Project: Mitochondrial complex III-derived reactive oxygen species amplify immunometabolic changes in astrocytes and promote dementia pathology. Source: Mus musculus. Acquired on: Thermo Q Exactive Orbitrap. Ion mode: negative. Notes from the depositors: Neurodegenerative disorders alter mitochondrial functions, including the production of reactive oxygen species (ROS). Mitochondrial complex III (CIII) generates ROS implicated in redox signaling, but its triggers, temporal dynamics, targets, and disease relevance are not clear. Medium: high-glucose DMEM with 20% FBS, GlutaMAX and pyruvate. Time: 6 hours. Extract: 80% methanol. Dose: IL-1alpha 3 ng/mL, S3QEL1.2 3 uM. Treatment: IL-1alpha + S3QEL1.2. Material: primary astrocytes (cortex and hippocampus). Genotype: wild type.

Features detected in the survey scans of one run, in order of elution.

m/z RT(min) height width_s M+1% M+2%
457.050 14.25 8.0e4 8 - -
263.958 14.25 6.5e4 10 - -
170.977 14.25 4.8e4 12 - -
229.046 14.25 4.4e4 14 - -
139.040 14.25 4.4e4 16 - -
220.976 14.25 3.0e4 18 - -
245.951 14.25 3.0e4 10 - -
322.929 14.28 1.7e5 10 - -
94.981 14.28 9.3e4 289 - -
186.965 14.28 7.9e4 14 - -
384.911 14.28 7.5e4 9 - -
228.921 14.28 5.3e4 12 - -
156.936 14.28 4.7e4 15 - -
362.929 14.28 3.7e4 8 - -
358.000 14.28 3.5e4 13 - -
246.949 14.28 3.3e4 13 - -
166.967 14.30 8.7e4 9 - -
286.934 14.30 8.5e4 10 - -
387.034 14.30 4.1e4 8 - -
210.972 14.30 3.7e4 10 - -
143.046 14.30 3.6e4 273 - -
246.941 14.32 2.5e5 11 - -
394.924 14.32 2.2e5 11 12 -
376.913 14.32 8.7e4 13 - -
336.877 14.32 5.6e4 10 - -
256.970 14.32 5.5e4 9 - -
148.964 14.34 3.1e5 15 - -
314.896 14.34 1.9e5 10 - -
300.950 14.34 9.6e4 14 - -
96.956 14.34 6.6e4 14 - -
96.965 14.34 5.4e4 22 - -
188.957 14.34 5.0e4 13 - -
580.938 14.34 4.8e4 8 - -
624.889 14.34 4.1e4 12 - -
238.901 14.34 3.8e4 8 - -
603.908 14.34 3.7e4 10 - -
773.196 14.34 3.0e4 15 - -
286.924 14.36 1.4e5 9 - -
198.908 14.36 9.3e4 8 - -
504.944 14.36 7.4e4 17 - -
263.968 14.36 3.3e4 15 - -
450.971 14.36 3.2e4 8 - -
384.900 14.36 3.1e4 8 - -
232.892 14.36 2.9e4 6 - -
127.015 14.38 3.8e5 5 - -
138.980 14.38 1.1e5 15 - -
267.900 14.38 8.8e4 13 - -
722.861 14.38 5.3e4 17 - -
586.933 14.38 3.6e4 17 - -
262.093 14.38 3.4e4 83 - -
246.932 14.40 1.3e5 13 - -
342.919 14.40 1.1e5 13 - -
96.956 14.40 1.0e5 11 - -
240.977 14.40 9.8e4 14 - -
306.899 14.40 6.8e4 14 - -
273.002 14.40 6.1e4 16 - -
178.930 14.40 4.7e4 11 - -
166.966 14.40 4.3e4 19 - -
344.877 14.40 3.8e4 17 - -
163.051 14.40 2.9e4 17 - -
324.909 14.42 2.9e5 14 - -
252.960 14.42 1.7e5 14 - -
442.017 14.42 1.7e5 18 - -
166.984 14.42 5.4e4 14 - -
372.984 14.42 5.2e4 15 - -
79.957 14.42 4.1e4 9 - -
602.909 14.45 2.1e5 16 - -
178.922 14.45 1.4e5 13 - -
386.095 14.45 9.4e4 11 34 -
96.964 14.45 9.4e4 18 - -
275.017 14.45 8.5e4 31 - -
269.950 14.45 6.8e4 14 - -
187.025 14.45 6.5e4 13 - -
178.950 14.45 6.2e4 18 - -
135.895 14.45 4.2e4 61 - -
172.061 14.45 3.0e4 248 - -
700.878 14.47 1.5e5 14 25 18
580.927 14.47 1.3e5 10 - -
566.949 14.47 1.1e5 16 - -
412.851 14.47 5.3e4 16 - -
178.912 14.47 5.1e4 11 - -
798.848 14.47 4.9e4 11 - -
391.021 14.47 4.8e4 143 - -
604.895 14.47 4.4e4 9 - -
217.908 14.47 4.3e4 16 - -
218.913 14.47 4.1e4 23 - -
270.948 14.47 3.9e4 17 - -
539.984 14.47 3.7e4 10 - -
150.019 14.47 3.4e4 89 - -
330.850 14.47 3.3e4 8 - -
314.876 14.49 3.6e5 11 - -
336.858 14.49 3.1e5 13 - -
134.895 14.49 3.0e5 78 - -
218.905 14.49 2.2e5 15 - -
97.959 14.49 1.7e5 15 - -
232.883 14.49 1.3e5 16 - -
118.942 14.49 1.1e5 20 - -
282.971 14.49 1.1e5 15 - -
259.839 14.49 1.1e5 10 - -
254.894 14.49 1.1e5 15 - -
136.891 14.49 9.7e4 80 - -
126.031 14.49 9.6e4 190 - -
314.886 14.49 8.9e4 20 - -
314.864 14.49 7.2e4 9 - -
178.963 14.49 6.3e4 18 - -
292.895 14.49 6.2e4 10 - -
370.969 14.49 6.0e4 14 - -
79.957 14.49 5.5e4 10 - -
316.872 14.49 5.4e4 13 - -
368.968 14.49 4.8e4 13 - -
334.870 14.49 4.8e4 25 - -
820.825 14.49 4.0e4 13 - -
434.824 14.49 3.9e4 6 - -
299.955 14.49 3.5e4 13 - -
374.853 14.49 3.4e4 13 - -
316.861 14.49 2.8e4 6 - -
196.885 14.51 3.8e5 18 - -
276.842 14.51 1.3e5 14 - -
198.927 14.51 7.6e4 13 - -
456.807 14.51 6.9e4 10 - -
414.838 14.51 5.2e4 14 - -
114.936 14.51 4.9e4 6 - -
412.840 14.51 4.8e4 10 - -
236.883 14.51 4.3e4 11 - -
352.832 14.51 3.9e4 10 - -
181.062 14.51 2.8e4 68 - -
194.940 14.53 7.1e4 11 - -
338.854 14.53 4.5e4 14 - -
434.834 14.53 4.1e4 14 - -
197.922 14.53 3.8e4 15 - -
96.935 14.53 3.2e4 14 - -
194.857 14.55 4.6e4 14 - -
238.891 14.55 3.4e4 18 - -
197.885 14.57 5.2e4 18 - -
276.927 14.57 2.9e4 27 - -
252.915 14.59 1.1e5 17 - -
579.948 14.59 9.6e4 18 - -
151.051 14.59 5.8e4 295 - -
175.937 14.59 5.7e4 15 - -
96.966 14.59 4.1e4 19 - -
298.953 14.59 3.9e4 11 - -
121.041 14.59 3.5e4 14 - -
140.966 14.59 3.3e4 12 - -
230.997 14.59 3.3e4 14 - -
195.001 14.59 3.1e4 6 - -
155.035 14.59 2.9e4 140 - -
180.066 14.59 2.9e4 32 - -
254.904 14.61 3.4e5 28 - -
336.868 14.61 9.6e4 13 - -
218.944 14.61 8.4e4 11 - -
238.901 14.61 5.3e4 13 - -
165.067 14.61 4.3e4 273 - -
179.046 14.61 3.7e4 248 - -
312.894 14.61 3.1e4 13 - -
216.918 14.64 4.0e5 15 - -
314.896 14.64 2.2e5 14 - -
200.986 14.64 2.2e5 15 - -
272.914 14.64 1.4e5 11 - -
270.925 14.64 9.8e4 12 - -
404.043 14.64 5.5e4 12 - -
236.893 14.64 4.2e4 15 - -
412.860 14.64 3.6e4 13 - -
332.881 14.64 3.3e4 8 - -
434.843 14.64 3.0e4 6 - -
196.941 14.64 3.0e4 25 - -
563.967 14.66 2.5e5 17 19 14
402.010 14.66 2.3e5 17 - -
282.479 14.66 1.3e5 15 - -
300.458 14.66 1.1e5 17 - -
601.922 14.66 8.6e4 14 48 -
336.877 14.66 7.9e4 14 - -
352.958 14.66 6.3e4 9 - -
274.872 14.66 6.2e4 13 - -
132.086 14.66 4.9e4 20 - -
721.881 14.66 3.1e4 21 - -
251.469 14.68 2.2e5 17 20 -
166.993 14.68 1.8e5 300 - -
359.002 14.68 1.3e5 13 - -
699.897 14.68 6.2e4 20 - -
254.991 14.68 4.5e4 14 - -
585.949 14.68 3.8e4 13 - -
269.458 14.68 3.3e4 13 - -
503.959 14.70 8.5e4 15 - -
363.034 14.70 4.3e4 14 - -
191.001 14.70 3.7e4 30 - -
121.041 14.70 3.1e4 8 - -
135.031 14.72 5.8e4 84 - -
623.904 14.72 4.3e4 17 - -
125.044 14.74 1.2e5 303 - -
190.949 14.74 8.2e4 10 - -
372.970 14.76 1.6e5 45 - -
290.967 14.76 1.2e5 18 - -
191.088 14.76 8.8e4 25 - -
310.967 14.79 1.1e5 19 - -
191.005 14.79 8.6e4 25 - -
377.012 14.79 7.0e4 15 - -
96.973 14.79 4.4e4 26 - -
177.078 14.79 4.4e4 127 - -
371.974 14.79 4.1e4 31 - -
169.025 14.79 3.2e4 83 - -
293.997 14.81 1.5e5 19 - -
312.942 14.81 8.7e4 21 - -
296.982 14.81 7.6e4 12 - -
202.029 14.81 2.9e4 10 - -
213.001 14.83 1.0e5 18 - -
408.955 14.83 1.0e5 17 - -
184.954 14.83 8.3e4 18 - -
430.937 14.83 3.8e4 18 - -
506.918 14.83 3.6e4 13 - -
119.025 14.83 3.5e4 259 - -
406.992 14.83 3.2e4 9 - -
142.026 14.83 3.0e4 150 - -
130.998 14.83 3.0e4 19 - -
168.999 14.85 1.8e5 17 12 -
156.912 14.85 1.2e5 9 - -
330.952 14.85 8.1e4 19 - -
158.910 14.85 7.3e4 5 - -
290.945 14.85 6.8e4 19 - -
217.016 14.85 6.4e4 17 - -
332.960 14.85 6.3e4 17 - -
114.936 14.85 4.3e4 141 - -
312.955 14.85 3.7e4 18 - -
112.922 14.85 3.5e4 9 - -
85.029 14.87 3.0e5 22 - -
310.978 14.87 2.4e5 18 - -
268.997 14.87 1.3e5 18 - -
191.034 14.87 7.3e4 27 - -
408.942 14.87 6.9e4 17 - -
190.951 14.87 6.7e4 17 - -
430.924 14.87 5.1e4 14 - -
282.963 14.87 3.7e4 47 - -
173.001 14.87 3.2e4 10 - -
374.959 14.87 3.1e4 15 - -
191.027 14.89 2.4e5 32 9 -
332.948 14.89 6.1e4 22 - -
405.028 14.89 3.2e4 13 - -
121.040 14.89 2.9e4 17 - -
128.040 14.91 2.9e4 42 - -
161.093 14.94 3.2e4 14 - -
412.882 14.96 1.7e5 72 - -
368.999 14.96 6.8e4 26 - -
454.838 14.98 5.0e4 65 - -
82.041 14.98 4.0e4 140 - -
330.879 14.98 3.8e4 43 - -
394.906 14.98 3.1e4 50 - -
159.114 15.00 4.4e5 25 7 -
280.909 15.00 4.4e4 47 - -
296.894 15.00 2.8e4 23 - -
127.015 15.02 4.0e5 187 - -
292.923 15.02 2.1e5 76 - -
434.864 15.02 1.0e5 69 - -
356.861 15.02 7.4e4 71 - -
225.999 15.02 5.8e4 22 - -
217.003 15.02 5.6e4 32 - -
127.004 15.02 5.2e4 219 - -
190.948 15.02 4.1e4 8 - -
122.033 15.02 3.4e4 250 - -
205.035 15.04 9.0e4 14 - -
456.847 15.04 5.0e4 67 - -
532.841 15.04 3.9e4 30 - -
352.861 15.04 3.9e4 29 - -
279.072 15.04 3.4e4 16 - -
320.913 15.04 2.8e4 39 - -
412.869 15.07 1.1e5 56 - -
276.895 15.07 7.3e4 71 - -
138.031 15.07 5.1e4 190 - -
314.905 15.09 4.3e5 77 - -
232.902 15.09 5.1e4 73 - -
404.053 15.09 3.7e4 68 - -
308.057 15.09 3.7e4 93 - -
304.060 15.09 3.6e4 14 - -
336.887 15.11 2.0e5 76 - -
198.918 15.11 1.9e5 85 - -
175.025 15.11 9.7e4 18 - -
178.960 15.11 4.6e4 49 - -
181.947 15.11 4.4e4 88 - -
396.854 15.11 4.0e4 63 - -
276.937 15.13 8.2e4 52 - -
298.919 15.13 4.2e4 44 - -
338.048 15.13 3.4e4 51 - -
396.895 15.13 3.4e4 44 - -
358.869 15.13 3.3e4 43 - -
244.997 15.15 1.6e5 16 - -
414.859 15.15 3.9e4 31 - -
256.950 15.15 2.8e4 48 - -
260.963 15.17 4.9e4 44 - -
432.862 15.17 4.2e4 72 - -
530.947 15.17 4.1e4 16 - -
191.090 15.17 3.3e4 37 - -
422.087 15.20 3.5e5 14 17 -
432.970 15.20 2.0e5 16 - -
282.956 15.20 4.7e4 42 - -
238.910 15.20 4.3e4 43 - -
230.151 15.20 3.2e4 21 - -
304.079 15.20 3.0e4 14 - -
298.931 15.22 1.3e5 49 - -
215.981 15.22 9.0e4 16 - -
304.188 15.22 4.7e4 24 - -
353.004 15.22 3.4e4 18 - -
263.041 15.22 3.2e4 13 - -
456.832 15.24 3.2e4 69 - -
294.905 15.24 3.1e4 61 - -
434.851 15.26 9.3e4 56 - -
485.198 15.26 3.4e4 29 - -
89.026 15.26 2.9e4 10 - -
370.020 15.28 4.7e4 14 - -
158.910 15.31 3.3e4 35 - -
394.846 15.31 3.3e4 33 - -
314.880 15.35 2.2e5 26 - -
334.879 15.35 1.2e5 53 - -
238.981 15.35 9.0e4 58 - -
464.098 15.35 7.7e4 16 - -
430.873 15.35 3.4e4 68 - -
374.846 15.35 3.3e4 22 - -
226.942 15.35 3.2e4 36 - -
134.025 15.35 2.9e4 48 - -
254.920 15.35 2.8e4 31 - -
196.895 15.37 3.9e5 69 - -
264.952 15.37 2.6e5 54 - -
274.872 15.37 1.2e5 26 - -
154.966 15.37 8.0e4 18 - -
324.919 15.37 4.9e4 16 - -
197.895 15.37 4.7e4 83 - -
176.944 15.37 4.4e4 41 - -
625.956 15.37 3.9e4 14 - -
253.924 15.37 3.2e4 45 - -
236.903 15.39 1.3e5 34 - -
191.013 15.39 1.3e5 24 - -
663.911 15.39 7.5e4 16 - -
175.946 15.39 6.4e4 40 - -
255.913 15.39 4.8e4 30 - -
739.907 15.39 4.7e4 20 - -
193.952 15.39 4.0e4 34 - -
272.924 15.39 4.0e4 34 - -
619.960 15.39 4.0e4 14 - -
256.910 15.39 3.0e4 34 - -
301.483 15.41 3.7e5 18 29 -
603.974 15.41 2.4e5 18 25 18
442.017 15.41 1.8e5 19 - -
543.967 15.41 1.1e5 18 - -
272.471 15.41 9.8e4 16 - -
320.461 15.41 6.4e4 19 - -
252.924 15.44 3.3e5 64 - -
641.929 15.44 9.7e4 17 32 22
386.033 15.44 8.1e4 17 - -
761.889 15.44 3.7e4 23 - -
132.868 15.44 3.0e4 32 - -
323.146 15.46 1.7e5 22 16 -
312.891 15.46 9.8e4 39 - -
410.880 15.46 9.3e4 80 - -
302.482 15.46 6.0e4 17 - -
330.914 15.46 2.8e4 77 - -
234.913 15.48 1.8e5 40 - -
330.901 15.48 9.7e4 25 - -
436.965 15.48 3.0e4 22 - -
338.988 15.50 3.4e5 25 8 -
262.039 15.50 8.9e4 17 - -
348.912 15.50 3.6e4 27 - -
168.991 15.52 4.8e4 13 - -
421.123 15.54 4.6e4 24 - -
135.031 15.54 4.0e4 6 - -
360.970 15.59 3.7e4 29 - -
135.031 15.59 3.4e4 18 - -
532.843 15.59 3.3e4 29 - -
162.893 15.61 5.2e4 21 - -
162.041 15.61 3.9e4 71 - -
236.870 15.61 3.6e4 21 - -
96.973 15.61 3.6e4 30 - -
476.820 15.61 3.2e4 69 - -
240.871 15.63 8.9e4 20 - -
690.058 15.63 3.3e4 21 - -
145.090 15.63 3.0e4 24 - -
147.030 15.65 4.5e5 19 7 -
237.871 15.65 7.2e4 21 - -
482.980 15.65 3.3e4 30 - -
156.925 15.65 3.1e4 74 - -
145.092 15.67 9.2e4 13 - -
159.894 15.67 3.4e4 15 - -
156.895 15.67 3.4e4 14 - -
436.840 15.69 4.4e4 34 - -
159.965 15.69 4.2e4 61 - -
137.987 15.69 3.3e4 90 - -
504.976 15.69 3.1e4 29 - -
145.087 15.69 2.9e4 105 - -
208.934 15.71 4.1e5 70 - -
319.063 15.71 3.2e5 25 9 -
243.075 15.71 2.5e5 24 - -
238.870 15.71 7.2e4 16 - -
325.065 15.71 6.5e4 30 - -
234.872 15.71 5.7e4 19 - -
281.031 15.71 5.6e4 19 - -
167.035 15.71 4.3e4 228 - -
242.873 15.71 4.1e4 15 - -
460.998 15.71 3.7e4 28 - -
458.947 15.71 3.6e4 29 - -
373.194 15.71 3.5e4 20 - -
239.871 15.71 3.5e4 20 - -
413.138 15.71 3.1e4 16 - -
160.892 15.71 3.1e4 21 - -
116.983 15.71 3.0e4 37 - -
